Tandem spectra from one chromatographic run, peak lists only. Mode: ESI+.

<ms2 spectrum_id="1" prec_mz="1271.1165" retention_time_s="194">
<mz>106.0646 174.0531 192.0446 193.0988 349.9808 350.1165 351.1194 351.1793 352.1195 922.0312</mz>
<intensity>35 15 17 8 7 100 29 8 14 11</intensity>
</ms2>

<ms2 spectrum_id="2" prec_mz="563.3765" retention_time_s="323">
<mz>110.0674 121.0873 131.0031 222.1210 320.1147 337.1584 380.7933 455.0120 486.9835 563.3790</mz>
<intensity>11 12 11 10 11 12 10 11 10 100</intensity>
</ms2>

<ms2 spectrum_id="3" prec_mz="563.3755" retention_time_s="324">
<mz>91.0554 97.9906 203.1198 213.0869 273.0201 279.0141 298.0933 312.9742 518.3056 563.3745</mz>
<intensity>11 14 13 12 13 11 13 15 13 100</intensity>
</ms2>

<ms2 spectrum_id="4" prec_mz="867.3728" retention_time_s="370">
<mz>169.9776 302.7105 376.1802 387.0530 453.1666 454.1686 455.0423 455.1635 456.9440 824.9573</mz>
<intensity>6 7 6 7 100 26 7 20 6 6</intensity>
</ms2>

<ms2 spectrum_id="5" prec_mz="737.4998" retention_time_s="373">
<mz>197.1081 264.8999 343.2231 346.6935 419.0449 438.1679 541.0610 633.0906 652.6153 737.4922</mz>
<intensity>17 19 18 21 25 25 20 18 19 100</intensity>
</ms2>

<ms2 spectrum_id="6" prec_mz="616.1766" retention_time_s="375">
<mz>378.1606 442.1256 498.1421 556.1621 557.1630 558.1680 559.1801 614.1769 614.1840 616.1771</mz>
<intensity>5 4 5 6 37 17 6 10 10 100</intensity>
</ms2>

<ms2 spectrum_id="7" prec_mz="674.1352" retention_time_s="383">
<mz>521.1296 557.1572 594.1718 614.1760 616.1752 616.2526 617.1797 618.1809 656.1733 657.1716</mz>
<intensity>9 10 10 11 100 9 27 11 21 9</intensity>
</ms2>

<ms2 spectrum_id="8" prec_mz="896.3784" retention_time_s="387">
<mz>614.1816 615.1805 615.8073 616.1757 617.1791 617.2864 618.1857 619.1840 656.1639 659.2796</mz>
<intensity>12 13 5 100 57 5 9 5 7 5</intensity>
</ms2>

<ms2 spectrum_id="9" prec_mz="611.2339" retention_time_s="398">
<mz>184.0907 328.9854 358.1572 421.0698 459.2797 523.2010 538.0505 552.1358 567.0372 609.3384</mz>
<intensity>68 73 65 61 79 59 67 75 65 100</intensity>
</ms2>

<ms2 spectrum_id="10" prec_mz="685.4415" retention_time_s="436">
<mz>129.8299 359.1926 359.2416 363.1934 365.1330 365.2056 366.2128 367.2177 476.2831 489.2812</mz>
<intensity>9 9 11 9 12 100 47 23 10 10</intensity>
</ms2>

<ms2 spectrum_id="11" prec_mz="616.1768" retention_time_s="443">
<mz>149.1376 227.9361 337.1078 472.0238 555.1711 557.1652 558.1725 588.0128 614.1766 616.1785</mz>
<intensity>6 7 8 7 7 51 9 7 7 100</intensity>
</ms2>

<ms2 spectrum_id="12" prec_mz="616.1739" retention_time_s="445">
<mz>160.0781 219.1331 242.9066 289.1288 335.1191 390.1955 557.1640 558.1837 614.1844 616.1777</mz>
<intensity>16 22 17 18 19 21 40 40 33 100</intensity>
</ms2>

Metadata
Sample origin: Mus musculus
Instrument: maXis
Preparation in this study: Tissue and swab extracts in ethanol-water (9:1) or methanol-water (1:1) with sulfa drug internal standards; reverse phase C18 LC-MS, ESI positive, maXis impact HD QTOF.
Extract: ethanol-water (9:1)
Sex: female
Health: healthy
Genotype: specific pathogen free
Method: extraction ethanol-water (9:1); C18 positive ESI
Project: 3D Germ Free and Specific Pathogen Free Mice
